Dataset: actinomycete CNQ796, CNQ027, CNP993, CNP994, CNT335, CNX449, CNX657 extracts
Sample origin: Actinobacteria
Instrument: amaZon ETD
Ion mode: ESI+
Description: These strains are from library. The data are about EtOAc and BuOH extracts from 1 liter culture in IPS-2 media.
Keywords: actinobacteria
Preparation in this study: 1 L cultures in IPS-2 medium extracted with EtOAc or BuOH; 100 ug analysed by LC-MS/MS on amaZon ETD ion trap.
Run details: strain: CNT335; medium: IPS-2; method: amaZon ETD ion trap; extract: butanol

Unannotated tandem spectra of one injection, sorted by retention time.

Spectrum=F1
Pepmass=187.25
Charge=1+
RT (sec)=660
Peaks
	187.25 | 13
	179.88 | 4
	175.50 | 10
	171.18 | 10
	170.29 | 22
	169.39 | 95
	168.12 | 26
	164.15 | 58
	163.15 | 9
	159.26 | 13
	146.12 | 3
	145.20 | 12
	143.36 | 22
	142.97 | 17
	141.60 | 10
	141.26 | 24
	136.15 | 24
	129.38 | 17
	128.47 | 10
	127.65 | 25
	127.48 | 100
	125.56 | 8
	115.42 | 29
	109.64 | 10

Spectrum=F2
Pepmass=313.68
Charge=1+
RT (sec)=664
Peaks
	310.50 | 13
	297.15 | 73
	296.24 | 26
	295.21 | 33
	294.16 | 43
	283.72 | 12
	281.10 | 16
	280.01 | 15
	279.51 | 28
	277.88 | 11
	276.16 | 24
	271.71 | 12
	269.19 | 19
	268.19 | 14
	267.39 | 14
	267.06 | 50
	266.05 | 21
	258.38 | 9
	257.11 | 12
	255.20 | 18
	254.16 | 10
	253.33 | 100
	250.88 | 21
	240.12 | 13
	229.52 | 11
	228.31 | 17
	226.11 | 9
	225.06 | 9
	208.13 | 10
	205.13 | 8
	198.75 | 16
	197.50 | 8
	191.30 | 11
	171.50 | 8
	140.51 | 9
	120.56 | 26

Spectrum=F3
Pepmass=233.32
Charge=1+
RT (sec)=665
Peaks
	233.18 | 22
	227.01 | 32
	226.51 | 27
	218.13 | 56
	217.11 | 38
	216.25 | 6
	215.12 | 55
	214.28 | 100
	212.97 | 41
	212.00 | 14
	210.12 | 6
	207.38 | 18
	206.13 | 39
	205.63 | 22
	205.01 | 26
	197.12 | 5
	195.00 | 10
	194.38 | 41
	194.02 | 65
	192.08 | 68
	191.36 | 70
	188.12 | 20
	187.38 | 12
	186.87 | 63
	186.12 | 9
	179.18 | 16
	177.25 | 14
	176.26 | 18
	169.34 | 44
	167.50 | 36
	163.50 | 11
	147.38 | 27
	146.88 | 30
	143.38 | 30
	124.75 | 35
	124.00 | 15

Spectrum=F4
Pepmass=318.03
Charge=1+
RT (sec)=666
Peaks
	302.17 | 28
	301.41 | 15
	301.13 | 78
	300.38 | 9
	300.08 | 36
	299.24 | 92
	298.39 | 16
	294.21 | 11
	293.19 | 17
	289.16 | 23
	285.51 | 14
	283.16 | 12
	276.40 | 17
	275.98 | 26
	274.57 | 8
	273.18 | 20
	272.14 | 15
	270.89 | 11
	260.13 | 14
	259.28 | 21
	258.24 | 28
	246.26 | 9
	216.14 | 11
	211.14 | 24
	206.33 | 27
	205.50 | 14
	205.20 | 75
	189.13 | 13
	188.51 | 13
	188.30 | 48
	186.36 | 20
	185.54 | 25
	185.34 | 100
	181.38 | 10
	158.28 | 17
	157.32 | 14

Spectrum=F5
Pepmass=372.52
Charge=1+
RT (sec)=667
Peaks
	366.26 | 12
	361.76 | 13
	357.11 | 22
	356.20 | 20
	355.94 | 38
	355.44 | 17
	355.18 | 100
	354.16 | 59
	353.31 | 16
	353.04 | 46
	340.76 | 11
	337.26 | 10
	337.08 | 19
	336.04 | 71
	335.10 | 61
	333.38 | 14
	331.53 | 11
	330.19 | 16
	329.13 | 11
	327.18 | 21
	325.09 | 13
	314.76 | 13
	313.14 | 13
	312.24 | 14
	310.14 | 12
	301.13 | 10
	299.13 | 11
	290.32 | 12
	285.27 | 13
	278.26 | 12
	257.16 | 12
	243.24 | 30
	242.29 | 27
	215.33 | 14
	170.34 | 12
	152.88 | 10

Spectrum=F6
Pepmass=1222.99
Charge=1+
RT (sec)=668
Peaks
	1223.19 | 43
	1222.93 | 100
	1041.17 | 8
	1040.39 | 3
	1040.11 | 43
	879.15 | 2
	878.11 | 14
	716.13 | 3

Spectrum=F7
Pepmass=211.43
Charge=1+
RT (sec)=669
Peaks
	199.88 | 7
	195.27 | 13
	194.29 | 29
	193.26 | 25
	192.18 | 13
	188.00 | 4
	185.23 | 19
	184.19 | 9
	183.35 | 100
	182.22 | 17
	181.12 | 3
	178.25 | 13
	177.26 | 10
	175.26 | 9
	173.76 | 10
	173.30 | 10
	172.21 | 15
	171.23 | 7
	169.88 | 5
	167.88 | 3
	167.41 | 19
	166.37 | 10
	165.51 | 25
	157.13 | 5
	155.52 | 7
	140.36 | 7
	126.38 | 17

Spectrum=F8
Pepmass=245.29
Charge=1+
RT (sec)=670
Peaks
	238.20 | 47
	235.76 | 14
	235.13 | 27
	234.83 | 34
	231.26 | 31
	229.18 | 18
	228.19 | 37
	227.33 | 26
	227.07 | 72
	226.16 | 55
	225.38 | 13
	220.25 | 9
	219.17 | 16
	218.11 | 9
	217.22 | 100
	216.17 | 16
	215.25 | 14
	213.25 | 9
	209.00 | 14
	205.19 | 14
	204.15 | 17
	203.35 | 9
	201.11 | 16
	200.17 | 26
	199.31 | 14
	198.15 | 20
	189.36 | 11
	171.63 | 20
	170.38 | 9
	163.26 | 50
	156.50 | 14
	148.25 | 8
	142.25 | 14
	125.38 | 11
	120.68 | 16
	103.62 | 9

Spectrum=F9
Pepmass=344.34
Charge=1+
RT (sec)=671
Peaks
	336.16 | 3
	334.14 | 3
	329.08 | 3
	328.13 | 6
	327.56 | 3
	327.29 | 17
	326.19 | 11
	325.45 | 3
	325.17 | 10
	321.96 | 3
	321.09 | 3
	316.20 | 2
	307.19 | 3
	300.17 | 4
	299.25 | 3
	298.26 | 3
	296.62 | 3
	293.32 | 3
	285.13 | 2
	284.08 | 3
	283.24 | 4
	270.20 | 2
	259.20 | 3
	233.14 | 2
	228.31 | 4
	227.51 | 3
	227.30 | 10
	214.26 | 5
	213.59 | 7
	213.30 | 100
	199.40 | 6
	189.25 | 2
	186.23 | 5
	185.65 | 6
	185.36 | 30
	181.28 | 2

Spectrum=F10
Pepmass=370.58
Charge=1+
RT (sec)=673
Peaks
	364.13 | 7
	363.26 | 7
	357.06 | 5
	355.10 | 15
	354.25 | 20
	353.15 | 29
	352.29 | 14
	352.01 | 31
	351.09 | 10
	346.91 | 4
	343.02 | 6
	341.20 | 6
	339.63 | 12
	339.23 | 5
	338.18 | 7
	337.13 | 6
	336.17 | 9
	335.22 | 6
	334.09 | 100
	333.02 | 6
	328.20 | 6
	326.14 | 8
	325.13 | 5
	324.15 | 8
	323.01 | 6
	316.18 | 6
	310.11 | 8
	309.05 | 4
	298.17 | 10
	290.14 | 9
	288.08 | 13
	280.09 | 6
	256.13 | 6
	255.28 | 4
	245.09 | 5
	209.26 | 5

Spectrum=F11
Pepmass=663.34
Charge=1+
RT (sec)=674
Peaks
	661.13 | 5
	653.13 | 4
	647.44 | 4
	646.79 | 7
	646.30 | 8
	645.40 | 6
	644.38 | 8
	643.35 | 12
	636.13 | 4
	629.61 | 4
	627.99 | 7
	627.21 | 10
	625.93 | 11
	620.59 | 6
	608.42 | 26
	607.70 | 6
	607.43 | 100
	596.26 | 5
	589.61 | 6
	575.01 | 4
	553.42 | 5
	552.33 | 44
	551.38 | 92
	548.38 | 4
	546.88 | 5
	543.51 | 5
	505.13 | 7
	500.13 | 4
	497.28 | 9
	496.31 | 13
	495.59 | 10
	495.29 | 56
	481.63 | 4
	451.13 | 6
	417.26 | 6
	310.13 | 9

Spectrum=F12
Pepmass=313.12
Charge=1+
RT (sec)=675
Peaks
	313.06 | 20
	300.63 | 58
	300.13 | 16
	297.88 | 21
	296.91 | 22
	296.44 | 20
	296.22 | 100
	295.16 | 32
	294.11 | 68
	293.19 | 27
	290.17 | 17
	286.20 | 45
	285.12 | 32
	284.12 | 17
	282.01 | 20
	276.50 | 22
	274.10 | 15
	270.13 | 21
	269.23 | 24
	268.30 | 39
	267.18 | 54
	256.95 | 24
	253.63 | 18
	253.36 | 60
	252.77 | 25
	241.14 | 15
	229.51 | 19
	225.89 | 20
	223.63 | 28
	201.25 | 17
	183.30 | 15
	177.26 | 17
	166.31 | 22
	120.81 | 21
	120.52 | 52
	117.13 | 16

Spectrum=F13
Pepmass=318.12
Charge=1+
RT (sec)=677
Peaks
	308.13 | 9
	304.76 | 6
	304.01 | 5
	302.13 | 14
	301.15 | 100
	300.14 | 21
	299.51 | 9
	299.24 | 43
	298.22 | 5
	295.93 | 6
	294.88 | 5
	293.82 | 10
	289.09 | 9
	287.29 | 10
	280.13 | 17
	277.02 | 7
	276.22 | 18
	274.25 | 5
	273.40 | 21
	272.03 | 10
	271.28 | 9
	261.01 | 9
	260.17 | 7
	259.17 | 22
	258.13 | 7
	257.17 | 9
	245.17 | 14
	237.03 | 5
	236.13 | 9
	206.32 | 8
	205.28 | 53
	191.13 | 5
	188.27 | 22
	185.38 | 10
	138.13 | 5
	132.50 | 6

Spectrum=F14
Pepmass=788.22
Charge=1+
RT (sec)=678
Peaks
	770.72 | 100
	769.46 | 43
	754.13 | 31
	752.91 | 38
	751.84 | 54
	751.02 | 71
	750.12 | 41
	746.26 | 35
	744.88 | 43
	743.03 | 86
	725.88 | 37
	723.90 | 45
	723.26 | 32
	717.76 | 37
	716.65 | 31
	708.75 | 36
	707.63 | 31
	691.92 | 41
	683.76 | 31
	680.66 | 41
	657.88 | 52
	651.63 | 32
	650.11 | 32
	647.01 | 30
	638.51 | 33
	636.00 | 31
	632.88 | 56
	631.88 | 62
	630.01 | 40
	621.96 | 49
	617.76 | 32
	602.63 | 35
	576.01 | 30
	441.26 | 52
	433.26 | 31
	391.64 | 45

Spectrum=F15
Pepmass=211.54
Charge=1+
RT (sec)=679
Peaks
	201.38 | 9
	197.12 | 7
	196.12 | 12
	195.26 | 22
	194.29 | 57
	193.66 | 22
	193.22 | 100
	192.25 | 29
	189.12 | 8
	188.14 | 6
	187.20 | 24
	185.17 | 4
	183.39 | 80
	182.09 | 18
	178.26 | 19
	173.06 | 37
	172.28 | 11
	171.12 | 6
	168.35 | 26
	167.39 | 46
	164.38 | 10
	162.26 | 13
	156.12 | 2
	155.48 | 20
	154.30 | 12
	153.16 | 15
	138.50 | 16
	128.51 | 31
	127.88 | 3
	120.31 | 11

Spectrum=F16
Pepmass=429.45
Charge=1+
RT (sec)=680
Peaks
	423.76 | 12
	413.35 | 50
	412.60 | 14
	412.25 | 20
	411.56 | 14
	411.31 | 100
	410.05 | 24
	396.71 | 12
	395.35 | 37
	394.19 | 18
	393.56 | 10
	393.33 | 15
	388.70 | 11
	386.21 | 11
	385.06 | 10
	384.17 | 16
	383.41 | 11
	344.51 | 11
	327.27 | 18
	320.89 | 19
	318.98 | 20
	313.20 | 16
	312.23 | 11
	310.26 | 21
	299.36 | 15
	298.25 | 24
	296.30 | 17
	263.25 | 11
	262.19 | 13
	255.20 | 17
	253.32 | 12
	247.24 | 21
	231.36 | 21
	219.35 | 20
	209.14 | 13
	189.63 | 12

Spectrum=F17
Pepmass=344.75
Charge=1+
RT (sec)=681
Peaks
	345.04 | 5
	328.46 | 4
	328.12 | 12
	327.25 | 22
	326.12 | 18
	325.34 | 5
	325.11 | 14
	321.16 | 5
	316.71 | 4
	315.28 | 4
	311.01 | 4
	302.20 | 3
	299.12 | 6
	298.17 | 5
	297.32 | 3
	294.14 | 7
	288.63 | 5
	284.25 | 8
	282.32 | 5
	281.46 | 9
	276.63 | 4
	270.20 | 4
	251.13 | 3
	228.14 | 3
	227.27 | 10
	223.37 | 3
	215.21 | 6
	214.27 | 12
	213.53 | 8
	213.29 | 100
	199.40 | 7
	187.25 | 5
	186.31 | 9
	185.62 | 10
	185.36 | 39
	129.13 | 7

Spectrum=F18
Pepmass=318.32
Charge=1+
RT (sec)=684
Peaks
	311.26 | 11
	309.13 | 8
	303.76 | 15
	302.18 | 25
	301.40 | 17
	301.21 | 100
	300.23 | 22
	299.49 | 20
	299.18 | 38
	292.13 | 12
	291.77 | 19
	291.13 | 8
	287.23 | 26
	282.63 | 7
	278.89 | 7
	277.20 | 18
	276.12 | 21
	275.30 | 12
	274.18 | 16
	273.39 | 8
	273.20 | 16
	272.22 | 13
	271.25 | 11
	267.26 | 8
	259.21 | 23
	258.26 | 10
	257.13 | 9
	246.94 | 7
	228.10 | 12
	206.33 | 8
	205.50 | 7
	205.26 | 57
	188.15 | 42
	186.35 | 15
	158.26 | 7
	119.25 | 7

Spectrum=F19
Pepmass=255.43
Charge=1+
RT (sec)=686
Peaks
	253.88 | 3
	240.15 | 4
	239.20 | 27
	238.41 | 4
	238.10 | 21
	237.31 | 36
	237.11 | 100
	236.19 | 22
	231.13 | 4
	230.76 | 8
	229.31 | 7
	228.23 | 8
	227.06 | 7
	225.25 | 4
	224.15 | 4
	221.17 | 10
	219.32 | 11
	218.34 | 4
	214.08 | 8
	213.26 | 4
	213.05 | 4
	211.30 | 10
	210.29 | 13
	209.33 | 16
	203.51 | 6
	201.16 | 6
	197.14 | 5
	194.18 | 6
	192.18 | 4
	173.25 | 5
	167.38 | 4
	166.32 | 5
	149.28 | 8
	141.46 | 4
	135.38 | 12
	113.75 | 13

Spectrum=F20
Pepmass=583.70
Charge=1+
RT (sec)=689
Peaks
	575.76 | 30
	570.88 | 38
	567.04 | 36
	566.25 | 56
	565.59 | 30
	565.31 | 100
	564.70 | 58
	564.20 | 62
	556.38 | 26
	554.13 | 38
	551.01 | 42
	550.14 | 25
	549.02 | 78
	547.54 | 73
	545.99 | 49
	539.35 | 47
	535.97 | 39
	530.92 | 27
	528.76 | 27
	524.55 | 34
	523.37 | 27
	522.30 | 53
	517.26 | 70
	514.13 | 25
	511.09 | 58
	500.63 | 43
	489.51 | 33
	479.19 | 35
	472.38 | 31
	469.15 | 33
	465.10 | 75
	398.01 | 58
	361.17 | 32
	344.01 | 27
	341.38 | 71
	303.38 | 27

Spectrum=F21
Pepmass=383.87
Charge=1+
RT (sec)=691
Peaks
	378.51 | 20
	375.63 | 24
	375.13 | 25
	374.57 | 23
	372.94 | 19
	368.21 | 42
	367.13 | 57
	366.00 | 43
	365.35 | 29
	365.11 | 100
	364.14 | 72
	362.88 | 17
	348.93 | 25
	347.25 | 16
	345.11 | 36
	344.06 | 17
	341.33 | 25
	340.27 | 28
	339.16 | 35
	338.24 | 17
	331.13 | 20
	320.24 | 21
	318.28 | 21
	314.76 | 17
	301.28 | 44
	297.01 | 26
	295.27 | 24
	292.05 | 16
	290.26 | 17
	279.10 | 38
	271.30 | 19
	269.14 | 19
	259.13 | 24
	253.26 | 18
	251.07 | 23
	242.18 | 17

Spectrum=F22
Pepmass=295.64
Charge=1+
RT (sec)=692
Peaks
	281.21 | 18
	279.18 | 50
	278.42 | 18
	278.17 | 100
	277.31 | 78
	276.09 | 25
	274.10 | 28
	273.69 | 28
	271.36 | 22
	270.94 | 36
	265.07 | 12
	264.06 | 15
	263.19 | 38
	262.13 | 15
	259.51 | 16
	255.16 | 11
	251.12 | 23
	249.32 | 17
	248.29 | 35
	232.42 | 13
	229.01 | 40
	227.25 | 20
	225.26 | 13
	219.26 | 13
	212.25 | 11
	210.01 | 25
	208.48 | 19
	207.26 | 11
	192.19 | 27
	190.26 | 15
	189.13 | 16
	182.26 | 13
	164.37 | 42
	159.38 | 16
	151.25 | 12
	135.50 | 17

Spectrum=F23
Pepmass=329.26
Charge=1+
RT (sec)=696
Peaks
	318.71 | 34
	315.13 | 53
	313.38 | 21
	313.23 | 50
	312.19 | 71
	311.40 | 17
	311.12 | 80
	310.39 | 24
	310.15 | 100
	308.86 | 16
	307.54 | 33
	306.09 | 23
	305.17 | 17
	302.10 | 24
	300.21 | 33
	293.13 | 20
	288.94 | 32
	286.98 | 60
	286.11 | 24
	284.16 | 38
	283.10 | 29
	282.12 | 44
	281.25 | 22
	278.13 | 28
	269.17 | 18
	268.04 | 45
	267.48 | 27
	266.35 | 34
	264.26 | 21
	241.05 | 32
	217.38 | 16
	213.21 | 22
	199.37 | 19
	197.21 | 18
	136.26 | 17
	114.26 | 17

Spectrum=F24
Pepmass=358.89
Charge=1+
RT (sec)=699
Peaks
	359.02 | 14
	351.63 | 15
	349.38 | 15
	342.14 | 61
	341.13 | 47
	340.10 | 50
	339.22 | 47
	336.51 | 16
	335.13 | 16
	333.97 | 14
	332.13 | 20
	331.25 | 37
	330.20 | 35
	323.21 | 31
	321.16 | 12
	318.90 | 15
	313.16 | 23
	311.27 | 33
	298.05 | 13
	286.01 | 16
	284.27 | 15
	283.19 | 14
	279.13 | 14
	256.25 | 14
	255.09 | 20
	245.26 | 12
	243.22 | 34
	229.21 | 26
	228.26 | 17
	227.24 | 100
	226.13 | 23
	225.25 | 16
	224.26 | 15
	199.30 | 75
	195.32 | 14
	183.26 | 13

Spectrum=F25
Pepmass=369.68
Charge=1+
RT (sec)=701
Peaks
	369.88 | 4
	362.12 | 6
	360.13 | 5
	355.11 | 23
	354.46 | 4
	353.20 | 19
	352.30 | 17
	352.09 | 46
	351.38 | 5
	351.11 | 15
	350.09 | 16
	346.09 | 5
	341.25 | 5
	339.63 | 5
	335.09 | 11
	334.30 | 7
	334.08 | 100
	332.86 | 6
	330.48 | 6
	329.93 | 5
	324.14 | 6
	323.23 | 8
	322.26 | 16
	321.10 | 5
	319.62 | 4
	315.94 | 8
	312.98 | 6
	298.76 | 6
	288.20 | 8
	285.17 | 5
	283.11 | 5
	274.13 | 7
	264.04 | 5
	255.19 | 7
	215.39 | 6
	214.09 | 4

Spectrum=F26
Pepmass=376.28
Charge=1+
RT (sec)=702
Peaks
	366.98 | 17
	365.63 | 17
	361.08 | 8
	360.23 | 24
	359.29 | 45
	358.86 | 12
	358.17 | 32
	357.39 | 11
	357.16 | 62
	343.23 | 15
	340.10 | 15
	335.88 | 10
	334.12 | 9
	331.77 | 14
	331.21 | 8
	330.24 | 9
	329.63 | 9
	329.14 | 23
	322.24 | 9
	316.31 | 8
	315.23 | 16
	314.18 | 10
	312.98 | 8
	300.14 | 13
	291.13 | 11
	277.13 | 13
	262.31 | 30
	261.51 | 12
	261.25 | 100
	259.17 | 13
	245.20 | 17
	234.29 | 15
	233.26 | 34
	219.43 | 8
	205.41 | 10
	183.20 | 14

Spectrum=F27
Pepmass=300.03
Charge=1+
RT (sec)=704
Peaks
	291.13 | 28
	290.13 | 77
	289.51 | 11
	284.11 | 21
	283.21 | 54
	282.25 | 90
	281.55 | 25
	281.23 | 100
	280.60 | 16
	280.29 | 32
	277.72 | 33
	277.13 | 11
	275.92 | 45
	272.22 | 53
	268.15 | 25
	265.12 | 12
	264.26 | 13
	263.05 | 32
	258.32 | 40
	257.20 | 30
	255.24 | 43
	254.31 | 28
	253.29 | 27
	250.63 | 32
	244.88 | 16
	243.21 | 17
	239.29 | 16
	226.12 | 11
	225.26 | 14
	219.13 | 11
	206.01 | 15
	201.27 | 16
	188.28 | 20
	185.38 | 14
	166.32 | 14
	159.34 | 13

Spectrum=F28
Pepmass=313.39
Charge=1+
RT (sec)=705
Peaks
	313.25 | 16
	306.19 | 37
	304.01 | 35
	302.01 | 26
	298.13 | 18
	297.22 | 51
	296.11 | 93
	295.18 | 100
	294.27 | 90
	293.82 | 22
	289.87 | 21
	288.88 | 23
	285.25 | 21
	284.03 | 24
	280.13 | 19
	279.00 | 19
	277.40 | 29
	271.04 | 17
	269.15 | 37
	268.13 | 17
	267.27 | 38
	265.78 | 19
	260.57 | 18
	259.63 | 20
	257.51 | 36
	257.02 | 25
	255.28 | 37
	253.30 | 44
	252.13 | 20
	251.38 | 15
	244.00 | 26
	225.34 | 16
	166.23 | 50
	157.51 | 26
	151.26 | 29
	120.57 | 52

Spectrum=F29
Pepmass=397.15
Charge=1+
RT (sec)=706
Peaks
	389.38 | 15
	385.79 | 13
	382.22 | 14
	381.21 | 50
	380.41 | 15
	380.14 | 74
	379.18 | 44
	378.13 | 78
	377.51 | 15
	375.70 | 27
	371.34 | 15
	369.06 | 16
	368.26 | 27
	363.07 | 17
	362.08 | 25
	361.21 | 16
	356.22 | 12
	351.20 | 13
	349.17 | 14
	332.71 | 17
	323.16 | 12
	317.93 | 12
	317.10 | 16
	314.26 | 12
	313.26 | 15
	301.21 | 12
	300.11 | 18
	284.27 | 17
	269.05 | 13
	267.18 | 27
	266.39 | 22
	266.17 | 100
	249.16 | 15
	231.27 | 17
	229.38 | 12
	182.20 | 14

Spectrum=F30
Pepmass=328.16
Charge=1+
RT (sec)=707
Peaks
	319.76 | 18
	318.05 | 36
	314.51 | 28
	312.20 | 11
	311.61 | 24
	311.17 | 43
	310.17 | 100
	309.19 | 50
	304.95 | 23
	304.10 | 21
	301.01 | 47
	300.13 | 25
	299.14 | 24
	297.26 | 15
	296.49 | 15
	293.26 | 9
	286.93 | 17
	286.38 | 14
	286.20 | 41
	285.13 | 11
	283.91 | 17
	283.18 | 19
	282.14 | 25
	281.28 | 23
	278.17 | 15
	272.21 | 10
	268.16 | 15
	254.32 | 16
	252.13 | 10
	251.26 | 11
	237.26 | 12
	218.01 | 10
	213.36 | 11
	200.26 | 11
	187.25 | 9
	185.35 | 18

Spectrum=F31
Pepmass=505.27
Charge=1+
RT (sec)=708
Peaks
	495.26 | 26
	492.88 | 88
	490.17 | 52
	489.21 | 98
	488.32 | 85
	487.59 | 49
	487.22 | 100
	486.17 | 96
	485.15 | 24
	476.61 | 25
	470.94 | 35
	470.13 | 42
	466.04 | 43
	465.40 | 26
	463.01 | 60
	461.05 | 39
	460.18 | 31
	452.64 | 27
	448.26 | 24
	415.09 | 28
	413.07 | 40
	400.77 | 31
	400.26 | 34
	395.01 | 27
	392.16 | 26
	390.21 | 59
	374.13 | 51
	356.14 | 42
	354.36 | 26
	341.27 | 32
	334.20 | 24
	296.24 | 33
	292.17 | 27
	283.13 | 32
	277.10 | 35
	228.13 | 30

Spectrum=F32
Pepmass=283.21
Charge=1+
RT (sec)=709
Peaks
	273.63 | 20
	272.63 | 11
	267.18 | 25
	266.34 | 28
	265.74 | 15
	265.28 | 100
	264.61 | 24
	264.12 | 33
	260.05 | 16
	258.13 | 13
	257.26 | 9
	254.13 | 43
	252.18 | 13
	248.43 | 12
	247.88 | 9
	247.36 | 27
	243.79 | 13
	243.28 | 24
	241.98 | 11
	241.15 | 9
	240.04 | 15
	239.32 | 13
	237.38 | 12
	236.29 | 10
	225.38 | 13
	223.17 | 10
	213.51 | 18
	212.76 | 12
	208.20 | 9
	197.15 | 12
	153.42 | 15
	152.36 | 13
	150.63 | 15
	140.38 | 12
	135.29 | 15
	123.63 | 12

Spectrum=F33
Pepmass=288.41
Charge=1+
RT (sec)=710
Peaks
	280.63 | 25
	279.89 | 11
	279.71 | 15
	272.22 | 26
	271.50 | 8
	271.23 | 100
	270.50 | 10
	270.24 | 30
	269.19 | 65
	263.80 | 30
	261.13 | 10
	260.14 | 11
	258.25 | 13
	256.63 | 9
	252.14 | 8
	251.10 | 16
	247.13 | 8
	244.01 | 13
	243.24 | 30
	242.14 | 15
	241.27 | 62
	236.50 | 11
	234.26 | 9
	230.26 | 8
	225.25 | 7
	224.15 | 11
	214.24 | 17
	213.19 | 16
	205.17 | 9
	201.51 | 20
	192.13 | 10
	189.13 | 9
	185.29 | 15
	174.30 | 8
	138.92 | 7
	128.44 | 8

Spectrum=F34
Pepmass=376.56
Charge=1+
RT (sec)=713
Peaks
	370.30 | 12
	368.31 | 11
	365.69 | 15
	361.09 | 28
	360.18 | 48
	359.39 | 13
	359.19 | 36
	358.24 | 32
	357.12 | 26
	354.86 | 12
	353.83 | 13
	345.14 | 12
	341.97 | 11
	341.09 | 12
	339.95 | 17
	339.10 | 12
	337.14 | 12
	335.15 | 22
	333.94 | 15
	332.88 | 11
	331.29 | 17
	314.26 | 21
	281.26 | 17
	264.24 | 14
	262.22 | 27
	261.26 | 100
	247.24 | 22
	245.08 | 17
	244.10 | 15
	234.25 | 16
	233.28 | 39
	219.26 | 14
	217.23 | 13
	213.30 | 33
	205.18 | 23
	116.49 | 11

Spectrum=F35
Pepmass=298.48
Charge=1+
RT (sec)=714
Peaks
	290.75 | 26
	289.13 | 8
	288.51 | 10
	282.26 | 29
	281.13 | 42
	280.12 | 42
	279.39 | 25
	279.16 | 100
	274.13 | 10
	271.20 | 9
	270.20 | 17
	269.20 | 13
	265.29 | 9
	263.28 | 14
	261.23 | 12
	257.39 | 14
	257.00 | 12
	253.66 | 13
	251.13 | 20
	247.26 | 11
	243.23 | 23
	239.33 | 18
	234.13 | 8
	221.13 | 17
	215.13 | 23
	213.17 | 15
	209.34 | 10
	207.63 | 9
	188.34 | 15
	187.32 | 13
	168.63 | 14
	166.13 | 16
	165.27 | 12
	136.28 | 17
	135.38 | 8
	130.52 | 9

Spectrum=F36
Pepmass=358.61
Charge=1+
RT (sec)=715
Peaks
	350.13 | 6
	349.13 | 13
	343.16 | 18
	342.10 | 46
	341.40 | 9
	341.17 | 18
	340.14 | 39
	339.25 | 37
	337.63 | 6
	330.94 | 10
	330.02 | 9
	329.17 | 17
	327.02 | 6
	324.13 | 6
	323.01 | 5
	318.97 | 12
	318.23 | 15
	313.31 | 18
	312.73 | 5
	312.19 | 8
	311.15 | 9
	310.11 | 8
	299.05 | 9
	297.15 | 8
	296.04 | 8
	285.08 | 7
	270.16 | 7
	235.20 | 8
	228.28 | 10
	227.27 | 100
	201.29 | 10
	200.31 | 12
	199.52 | 10
	199.32 | 47
	195.20 | 6
	116.57 | 9

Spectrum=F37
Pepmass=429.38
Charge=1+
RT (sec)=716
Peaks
	422.40 | 23
	413.66 | 14
	413.40 | 84
	412.34 | 91
	411.60 | 22
	411.36 | 100
	410.60 | 23
	410.22 | 53
	409.69 | 18
	408.13 | 14
	398.13 | 15
	395.40 | 80
	393.57 | 15
	393.24 | 35
	390.95 | 15
	388.84 | 19
	384.31 | 26
	374.69 | 22
	370.05 | 21
	367.19 | 17
	358.31 | 25
	351.32 | 13
	321.09 | 14
	318.85 | 34
	314.21 | 18
	313.25 | 29
	299.18 | 13
	298.32 | 47
	297.22 | 19
	267.46 | 27
	253.21 | 21
	251.30 | 18
	231.26 | 23
	229.15 | 14
	199.16 | 15
	161.03 | 15

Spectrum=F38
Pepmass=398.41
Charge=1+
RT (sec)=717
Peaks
	382.15 | 32
	381.54 | 19
	381.15 | 71
	380.23 | 36
	379.15 | 19
	377.88 | 11
	369.44 | 10
	367.26 | 15
	366.16 | 12
	365.08 | 12
	364.08 | 12
	363.16 | 13
	361.89 | 22
	356.17 | 17
	353.25 | 21
	352.34 | 34
	343.11 | 10
	327.14 | 13
	323.02 | 10
	321.62 | 12
	313.27 | 10
	300.30 | 13
	298.14 | 13
	287.77 | 12
	285.05 | 10
	284.18 | 17
	280.03 | 17
	273.16 | 11
	268.24 | 21
	267.25 | 16
	266.13 | 100
	251.09 | 14
	249.30 | 10
	227.39 | 13
	182.20 | 12
	178.26 | 11

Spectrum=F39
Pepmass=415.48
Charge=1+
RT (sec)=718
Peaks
	407.74 | 23
	407.26 | 28
	405.63 | 45
	400.88 | 24
	399.23 | 66
	398.25 | 65
	397.65 | 17
	397.38 | 31
	396.22 | 61
	390.75 | 25
	387.12 | 18
	386.28 | 21
	385.06 | 26
	382.06 | 22
	381.19 | 44
	379.14 | 29
	377.91 | 34
	371.28 | 25
	370.30 | 20
	369.28 | 23
	359.88 | 16
	356.46 | 20
	354.46 | 47
	312.31 | 40
	311.10 | 28
	301.12 | 23
	300.15 | 76
	299.28 | 24
	298.17 | 23
	284.27 | 100
	275.31 | 19
	272.19 | 33
	245.31 | 17
	243.04 | 17
	239.31 | 19
	231.37 | 34

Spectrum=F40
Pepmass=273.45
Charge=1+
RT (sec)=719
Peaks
	273.10 | 8
	266.88 | 36
	265.13 | 9
	262.75 | 18
	258.63 | 12
	258.10 | 12
	257.09 | 26
	256.23 | 100
	255.19 | 90
	254.32 | 29
	253.84 | 15
	249.26 | 16
	248.26 | 14
	246.30 | 13
	244.13 | 16
	237.59 | 28
	233.22 | 18
	231.30 | 18
	230.76 | 41
	230.21 | 24
	229.18 | 22
	228.33 | 23
	227.03 | 33
	226.38 | 12
	213.05 | 34
	202.27 | 33
	187.25 | 14
	185.37 | 14
	184.28 | 36
	173.12 | 8
	168.38 | 11
	160.51 | 11
	154.26 | 22
	147.38 | 20
	120.50 | 13
	119.31 | 16
